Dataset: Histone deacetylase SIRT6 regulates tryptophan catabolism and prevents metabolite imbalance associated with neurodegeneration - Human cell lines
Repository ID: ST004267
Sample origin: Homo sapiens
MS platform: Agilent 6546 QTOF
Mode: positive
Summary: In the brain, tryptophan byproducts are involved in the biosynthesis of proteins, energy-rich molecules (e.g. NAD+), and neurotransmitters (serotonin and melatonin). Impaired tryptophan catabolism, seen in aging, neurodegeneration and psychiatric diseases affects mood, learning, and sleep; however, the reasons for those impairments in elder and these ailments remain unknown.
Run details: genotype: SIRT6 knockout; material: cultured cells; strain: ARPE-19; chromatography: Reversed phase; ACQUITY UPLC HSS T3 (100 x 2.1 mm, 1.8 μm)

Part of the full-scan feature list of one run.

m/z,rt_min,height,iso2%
681.211,6.85,1.1e5,-
593.434,6.85,1.1e5,-
794.244,6.85,1.1e5,-
680.925,6.85,9.8e4,-
681.354,6.85,9.3e4,-
754.230,6.85,8.1e4,-
646.626,6.85,7.7e4,-
953.091,6.85,7.7e4,-
646.769,6.85,7.1e4,-
952.889,6.85,7.0e4,-
646.483,6.85,6.5e4,-
952.687,6.85,6.1e4,-
794.076,6.85,6.0e4,-
841.416,6.85,6.0e4,-
953.291,6.85,5.7e4,-
527.164,6.85,5.6e4,-
680.780,6.85,5.0e4,-
953.492,6.85,5.0e4,-
344.181,6.85,4.5e4,-
859.892,6.85,4.4e4,-
860.034,6.85,4.3e4,-
860.177,6.85,3.9e4,-
859.748,6.85,3.3e4,-
860.321,6.85,3.1e4,-
859.604,6.85,2.3e4,-
592.683,6.87,1.4e5,-
792.577,6.87,7.0e4,-
679.495,6.87,7.0e4,-
754.396,6.87,6.4e4,-
679.639,6.87,6.3e4,-
792.744,6.87,5.2e4,-
593.560,6.87,5.1e4,-
863.173,6.87,5.1e4,-
527.276,6.87,4.9e4,-
679.782,6.87,4.1e4,-
792.911,6.87,3.9e4,-
527.053,6.87,3.6e4,-
863.029,6.87,3.3e4,-
950.891,6.87,3.3e4,-
594.685,6.87,3.0e4,-
793.077,6.87,2.7e4,-
951.090,6.87,2.5e4,-
862.885,6.87,2.2e4,-
907.473,6.87,2.1e4,-
338.134,6.87,2.1e4,-
863.316,6.89,8.2e4,-
729.375,6.89,6.2e4,-
729.232,6.89,5.4e4,-
729.518,6.89,4.1e4,-
850.603,6.89,4.1e4,-
850.435,6.89,3.2e4,-
840.090,6.89,3.2e4,-
755.528,6.89,3.1e4,-
720.221,6.89,2.8e4,-
720.364,6.89,2.1e4,-
916.580,6.89,1.8e4,-
594.105,6.92,1.5e5,-
908.093,6.92,1.4e5,-
827.257,6.92,1.3e5,-
709.365,6.92,1.3e5,-
709.222,6.92,1.3e5,-
709.507,6.92,1.2e5,-
593.704,6.92,1.1e5,-
549.176,6.92,1.1e5,-
824.489,6.92,1.1e5,-
908.428,6.92,1.1e5,-
907.926,6.92,1.0e5,-
549.845,6.92,9.9e4,-
827.090,6.92,9.9e4,-
992.107,6.92,9.8e4,-
709.079,6.92,9.5e4,-
742.129,6.92,9.0e4,-
594.306,6.92,8.8e4,-
778.510,6.92,7.5e4,-
778.653,6.92,7.4e4,-
620.820,6.92,7.4e4,-
786.069,6.92,7.0e4,-
495.089,6.92,6.6e4,-
741.879,6.92,6.5e4,-
620.695,6.92,6.3e4,-
495.256,6.92,6.1e4,-
786.212,6.92,6.1e4,-
778.795,6.92,6.1e4,-
996.904,6.92,6.0e4,-
997.105,6.92,5.3e4,-
786.355,6.92,5.3e4,-
778.367,6.92,5.3e4,-
908.759,6.92,5.2e4,-
832.749,6.92,5.2e4,-
907.758,6.92,5.1e4,-
713.928,6.92,5.0e4,-
711.646,6.92,4.9e4,-
826.923,6.92,4.8e4,-
729.088,6.92,4.8e4,-
713.785,6.92,4.8e4,-
711.502,6.92,4.7e4,-
785.925,6.92,4.6e4,-
829.918,6.92,4.5e4,-
778.939,6.92,4.4e4,-
708.936,6.92,4.3e4,-
997.305,6.92,4.3e4,-
711.789,6.92,3.9e4,-
711.360,6.92,3.8e4,-
829.752,6.92,3.6e4,-
713.643,6.92,3.6e4,-
995.902,6.92,3.5e4,-
995.701,6.92,3.0e4,-
996.102,6.92,3.0e4,-
839.921,6.92,2.9e4,-
999.099,6.92,2.8e4,-
995.500,6.92,2.6e4,-
863.460,6.94,1.2e5,-
916.911,6.94,6.4e4,-
728.045,6.94,5.6e4,-
755.654,6.94,5.0e4,-
996.704,6.94,4.8e4,-
917.246,6.94,4.8e4,-
832.916,6.94,4.5e4,-
624.325,6.94,4.4e4,-
916.746,6.94,4.1e4,-
873.652,6.94,4.0e4,-
714.073,6.94,3.9e4,-
624.185,6.94,3.8e4,-
833.085,6.94,3.5e4,-
727.877,6.94,3.5e4,-
624.469,6.94,3.2e4,-
999.297,6.94,2.9e4,-
996.503,6.94,2.8e4,-
755.906,6.96,1.5e5,-
755.780,6.96,1.0e5,97
672.251,6.96,7.5e4,-
672.139,6.96,7.1e4,-
717.649,6.96,6.2e4,-
200.035,6.96,5.5e4,-
672.028,6.96,5.0e4,-
671.917,6.96,3.0e4,-
714.361,6.96,2.4e4,-
837.591,6.96,2.3e4,-
757.658,6.98,1.2e5,-
180.102,6.98,8.0e4,-
836.921,6.98,7.3e4,-
757.527,6.98,6.9e4,-
717.505,6.98,6.5e4,-
909.330,6.98,4.9e4,-
717.791,6.98,4.9e4,-
836.754,6.98,4.9e4,-
837.255,6.98,4.8e4,-
717.363,6.98,4.7e4,-
872.176,6.98,4.3e4,-
909.473,6.98,4.3e4,-
909.617,6.98,4.0e4,-
871.891,6.98,3.8e4,-
909.759,6.98,3.8e4,-
909.187,6.98,3.8e4,-
716.224,6.98,3.8e4,-
883.598,6.98,3.8e4,-
909.903,6.98,3.4e4,-
835.089,6.98,3.2e4,-
834.921,6.98,3.2e4,-
883.431,6.98,3.1e4,-
848.295,6.98,3.0e4,-
909.043,6.98,2.9e4,-
757.370,6.98,2.6e4,-
715.934,6.98,2.4e4,-
830.170,6.98,2.4e4,-
286.175,6.98,2.1e4,-
757.908,7.00,9.8e4,-
868.744,7.00,7.0e4,-
868.602,7.00,6.1e4,-
337.382,7.00,5.9e4,-
872.462,7.00,5.1e4,-
872.320,7.00,4.5e4,-
758.408,7.00,4.5e4,-
872.033,7.00,4.2e4,-
716.369,7.00,3.2e4,-
830.456,7.00,3.0e4,-
716.079,7.00,2.9e4,-
835.762,7.00,2.8e4,-
716.512,7.00,2.8e4,-
968.531,7.00,2.7e4,-
844.597,7.00,2.5e4,-
864.097,7.00,2.4e4,-
848.169,7.00,2.3e4,-
969.337,7.00,2.2e4,-
868.887,7.02,1.2e5,-
913.042,7.02,1.2e5,-
758.970,7.02,1.2e5,-
759.169,7.02,1.1e5,-
758.771,7.02,1.1e5,-
421.226,7.02,1.0e5,-
421.476,7.02,1.0e5,-
948.461,7.02,8.7e4,-
912.899,7.02,8.3e4,-
948.211,7.02,7.7e4,-
158.154,7.02,7.6e4,-
759.370,7.02,6.9e4,-
337.182,7.02,5.6e4,-
872.606,7.02,4.6e4,-
876.180,7.02,4.5e4,-
759.570,7.02,4.5e4,-
758.571,7.02,4.4e4,-
876.036,7.02,4.2e4,-
876.466,7.02,3.6e4,-
871.748,7.02,3.3e4,-
912.612,7.02,3.3e4,-
844.744,7.02,3.1e4,-
876.608,7.02,3.0e4,-
848.424,7.02,2.8e4,-
848.041,7.02,2.6e4,-
985.196,7.02,2.0e4,-
760.403,7.02,1.9e4,-
913.759,7.04,1.5e5,-
913.186,7.04,1.4e5,-
913.902,7.04,1.2e5,-
799.415,7.04,5.6e4,-
760.654,7.04,5.2e4,-
845.030,7.04,4.9e4,-
845.315,7.04,4.5e4,-
876.323,7.04,4.3e4,-
845.173,7.04,4.2e4,-
175.034,7.04,4.2e4,-
799.164,7.04,4.1e4,-
844.886,7.04,3.9e4,-
845.456,7.04,3.6e4,-
799.038,7.04,3.0e4,-
760.529,7.04,2.8e4,-
845.600,7.04,2.8e4,-
876.750,7.04,2.7e4,-
985.364,7.04,2.7e4,-
798.912,7.04,2.2e4,-
918.189,7.04,2.0e4,-
401.202,7.04,2.0e4,-
918.048,7.04,1.9e4,-
295.128,7.06,9.9e4,-
760.780,7.06,8.5e4,-
293.149,7.06,6.9e4,-
934.032,7.06,5.2e4,-
799.289,7.06,4.9e4,-
875.893,7.06,3.5e4,-
935.365,7.06,3.0e4,-
875.749,7.06,3.0e4,-
690.976,7.06,2.5e4,-
949.732,7.06,2.5e4,-
949.588,7.06,1.8e4,-
949.287,7.06,1.7e4,-
538.780,7.08,1.1e5,-
935.194,7.08,1.0e5,-
935.337,7.08,9.6e4,-
538.529,7.08,9.3e4,-
431.226,7.08,8.4e4,-
934.907,7.08,8.1e4,-
431.025,7.08,7.6e4,-
870.670,7.08,6.2e4,-
935.622,7.08,6.1e4,-
872.750,7.08,5.8e4,-
431.426,7.08,5.4e4,-
366.163,7.08,5.3e4,-
879.105,7.08,4.5e4,-
718.038,7.08,4.4e4,-
830.595,7.08,3.9e4,-
875.461,7.08,3.5e4,-
875.605,7.08,3.4e4,-
879.442,7.08,3.3e4,-
676.919,7.08,3.2e4,-
877.460,7.08,2.9e4,-
950.020,7.08,2.7e4,-
949.876,7.08,2.7e4,-
877.314,7.08,2.4e4,-
676.696,7.08,2.4e4,-
677.141,7.08,2.3e4,-
950.165,7.08,2.3e4,-
950.307,7.08,2.2e4,-
722.236,7.08,2.1e4,-
949.144,7.08,2.0e4,-
916.620,7.08,2.0e4,-
950.452,7.08,1.9e4,-
842.441,7.08,1.8e4,-
247.144,7.10,1.6e5,-
935.479,7.10,7.5e4,-
254.102,7.10,5.5e4,-
753.805,7.10,5.3e4,-
479.093,7.10,5.2e4,-
875.319,7.10,4.6e4,-
753.662,7.10,4.5e4,-
753.949,7.10,3.8e4,-
753.519,7.10,3.5e4,-
344.181,7.10,3.3e4,-
878.938,7.10,3.1e4,-
916.763,7.10,3.0e4,-
877.604,7.10,2.9e4,-
754.093,7.10,2.8e4,-
478.235,7.10,2.4e4,-
917.906,7.10,2.4e4,-
711.939,7.10,2.1e4,-
722.379,7.10,2.1e4,-
754.235,7.10,1.9e4,-
842.607,7.10,1.7e4,-
873.038,7.12,1.3e5,-
872.894,7.12,8.6e4,-
917.337,7.12,5.1e4,-
917.194,7.12,5.1e4,-
917.050,7.12,5.0e4,-
917.479,7.12,4.8e4,-
917.622,7.12,3.7e4,-
917.763,7.12,3.2e4,-
830.428,7.12,3.2e4,-
712.226,7.12,3.2e4,-
712.083,7.12,3.1e4,-
172.097,7.12,2.7e4,-
712.369,7.12,2.5e4,-
764.034,7.12,2.2e4,-
191.626,7.15,7.7e4,-
875.035,7.15,7.4e4,-
263.141,7.15,5.5e4,-
875.177,7.15,5.2e4,-
292.129,7.15,5.2e4,-
764.161,7.15,3.3e4,-
877.034,7.15,2.5e4,-
877.323,7.15,2.3e4,-
877.175,7.15,1.9e4,-
881.460,7.15,1.9e4,-
268.151,7.15,1.9e4,-
712.512,7.15,1.7e4,-
764.789,7.17,1.4e5,-
764.664,7.17,1.3e5,-
764.538,7.17,1.3e5,-
764.413,7.17,9.3e4,-
764.288,7.17,6.7e4,-
223.094,7.17,6.3e4,-
363.162,7.17,6.2e4,-
878.183,7.17,4.8e4,-
877.894,7.17,4.6e4,37
878.037,7.17,4.5e4,32
877.749,7.17,4.0e4,-
878.467,7.17,3.4e4,34
258.110,7.17,2.9e4,-
319.139,7.17,2.4e4,-
879.176,7.17,2.3e4,-
190.107,7.19,1.5e5,-
212.089,7.19,8.3e4,-
320.206,7.19,8.1e4,-
178.061,7.19,7.7e4,-
329.149,7.19,5.3e4,-
878.324,7.19,4.5e4,29
878.610,7.19,3.1e4,-
320.590,7.21,9.4e4,-
795.311,7.21,8.2e4,-
433.204,7.21,3.3e4,-
387.168,7.21,3.2e4,-
273.168,7.21,3.2e4,-
360.212,7.21,2.8e4,-
259.115,7.21,2.3e4,-
409.204,7.21,1.9e4,-
208.133,7.23,8.9e4,-
290.195,7.23,7.2e4,-
262.118,7.23,6.8e4,-
220.063,7.23,4.8e4,-
181.066,7.23,4.2e4,-
441.233,7.23,2.2e4,-
832.419,7.23,2.1e4,-
73.065,7.25,8.3e4,-
166.144,7.25,5.1e4,-
187.073,7.25,3.9e4,-
131.106,7.25,3.7e4,-
117.091,7.25,3.5e4,-
59.049,7.25,3.4e4,-
213.110,7.25,1.8e4,-
388.956,7.27,1.1e5,-
389.206,7.27,9.6e4,-
518.272,7.27,6.7e4,-
371.227,7.27,5.3e4,-
288.191,7.27,4.9e4,-
409.182,7.27,4.2e4,-
529.984,7.27,3.9e4,-
188.073,7.27,3.5e4,-
141.958,7.27,2.3e4,-
276.134,7.27,2.2e4,-
260.094,7.27,2.0e4,-
223.094,7.29,1.0e5,-
200.091,7.29,5.6e4,-
183.101,7.29,5.0e4,-
302.207,7.29,3.4e4,-
192.032,7.29,2.9e4,-
328.222,7.29,2.8e4,-
218.138,7.29,2.7e4,-
233.128,7.29,2.6e4,-
144.982,7.29,2.0e4,-
502.512,7.31,1.5e5,-
502.261,7.31,1.3e5,-
267.167,7.31,9.9e4,-
421.174,7.31,6.5e4,-
490.130,7.31,6.4e4,-
669.345,7.31,6.0e4,-
452.243,7.31,3.0e4,-
86.096,7.31,2.9e4,-
383.228,7.31,2.6e4,-
384.246,7.31,2.0e4,-
209.078,7.31,2.0e4,-
237.073,7.31,2.0e4,-
422.158,7.33,6.8e4,-
